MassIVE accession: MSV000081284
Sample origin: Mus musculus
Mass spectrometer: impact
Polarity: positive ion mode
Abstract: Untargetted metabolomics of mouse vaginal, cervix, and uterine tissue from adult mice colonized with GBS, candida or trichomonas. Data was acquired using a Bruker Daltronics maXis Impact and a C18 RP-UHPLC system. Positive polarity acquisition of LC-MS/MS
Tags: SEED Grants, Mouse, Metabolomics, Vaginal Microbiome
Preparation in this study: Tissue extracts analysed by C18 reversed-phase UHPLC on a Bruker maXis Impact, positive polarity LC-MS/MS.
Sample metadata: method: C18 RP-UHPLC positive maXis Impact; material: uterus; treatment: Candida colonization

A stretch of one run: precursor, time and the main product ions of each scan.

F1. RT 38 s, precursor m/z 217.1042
84.961 34
130.930 56
142.123 26
158.928 65
173.929 43
174.983 48
176.938 34
194.946 68
198.930 83
200.946 100

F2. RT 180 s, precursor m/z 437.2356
129.102 5
332.867 4
342.847 3
350.872 4
360.861 4
368.886 20
378.875 20
379.881 5
396.881 10
437.236 100

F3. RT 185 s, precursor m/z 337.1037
269.921 11
272.887 12
276.907 31
290.901 14
294.918 100
296.918 11
308.908 17
312.929 66
313.926 11
337.106 10

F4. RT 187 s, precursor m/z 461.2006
102.092 3
110.071 4
120.078 5
290.896 3
359.874 3
418.829 3
428.852 7
446.860 3
459.185 25
461.201 100

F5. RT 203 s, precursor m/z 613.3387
86.098 7
120.079 9
129.101 10
207.111 4
451.831 3
611.298 4
613.342 100

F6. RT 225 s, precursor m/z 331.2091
214.920 3
232.933 4
269.927 3
290.902 5
291.899 3
299.907 5
308.911 4
329.195 17
331.209 100

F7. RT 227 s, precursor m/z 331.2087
290.899 9
299.906 11
300.904 6
329.192 13
331.211 100

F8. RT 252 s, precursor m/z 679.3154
70.064 3
84.081 4
86.098 5
120.079 5
129.102 8
136.074 3
677.295 3
679.315 100

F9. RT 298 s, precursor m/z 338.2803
166.133 9
226.155 42
276.908 9
290.895 15
294.922 21
299.905 7
308.907 17
312.929 17
331.215 8
338.281 100

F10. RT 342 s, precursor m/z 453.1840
119.086 15
197.030 5
206.035 3
227.038 5
231.042 3
261.054 3
319.086 13
386.121 5
446.851 3
453.183 100

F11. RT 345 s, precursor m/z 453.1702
119.087 100
133.099 33
231.043 44
240.049 51
319.089 64
370.875 45
414.857 34

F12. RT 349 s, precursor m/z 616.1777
413.969 3
415.970 4
477.991 4
540.007 9
557.163 29
558.018 4
558.171 13
559.174 3
614.174 4
616.177 100

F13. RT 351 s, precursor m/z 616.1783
155.072 3
455.980 5
475.992 3
477.987 4
540.006 17
557.164 35
558.016 7
558.169 12
614.177 10
616.176 100

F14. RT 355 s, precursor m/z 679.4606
184.074 2
679.460 100

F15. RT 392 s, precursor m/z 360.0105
262.919 11
299.902 8
329.888 8
338.917 6
357.262 100
358.263 35

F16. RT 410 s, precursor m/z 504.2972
102.091 13
184.072 4
283.263 100
284.265 24
285.271 3
380.313 8
504.299 30

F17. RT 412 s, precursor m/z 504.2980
102.093 7
142.082 4
146.969 3
184.073 4
206.071 7
283.263 100
284.268 26
342.877 3
380.313 5
504.299 27

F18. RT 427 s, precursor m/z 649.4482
184.073 14
459.818 2
524.788 3
649.451 100

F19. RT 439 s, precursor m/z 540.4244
102.092 9
123.115 18
184.071 7
283.265 28
284.270 7
300.291 4
340.321 100
341.324 39
366.333 3
540.430 18

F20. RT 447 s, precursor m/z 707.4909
184.070 10
311.295 34
312.295 3
504.269 16
505.278 3
522.279 4
628.247 16
629.251 2
646.265 11
707.491 100

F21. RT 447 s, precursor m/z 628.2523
184.074 10
311.295 100
312.297 33
359.249 15
504.266 62
505.266 11
506.274 12
522.275 18
532.327 21
628.255 18

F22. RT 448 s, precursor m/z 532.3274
102.091 9
142.084 4
222.041 3
311.295 100
312.297 27
313.206 2
313.305 3
408.346 8
532.325 35

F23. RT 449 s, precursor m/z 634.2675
142.940 4
184.072 14
204.029 17
311.294 100
312.300 23
313.299 4
368.353 13
510.282 36
511.287 7
634.267 38

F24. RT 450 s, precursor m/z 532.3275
102.091 15
311.294 100
312.298 19
408.344 5
532.330 31

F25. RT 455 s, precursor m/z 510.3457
311.294 100
312.298 30
430.380 7
508.583 18
510.345 7

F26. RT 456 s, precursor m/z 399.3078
175.015 3
232.933 2
311.295 6
339.218 5
399.307 100

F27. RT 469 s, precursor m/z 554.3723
553.316 4
554.293 5
554.371 100

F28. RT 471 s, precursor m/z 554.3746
551.356 5
554.372 100

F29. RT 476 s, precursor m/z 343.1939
148.007 4
229.073 5
343.194 100

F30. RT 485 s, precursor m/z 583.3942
184.073 4
330.885 3
519.265 8
583.394 100
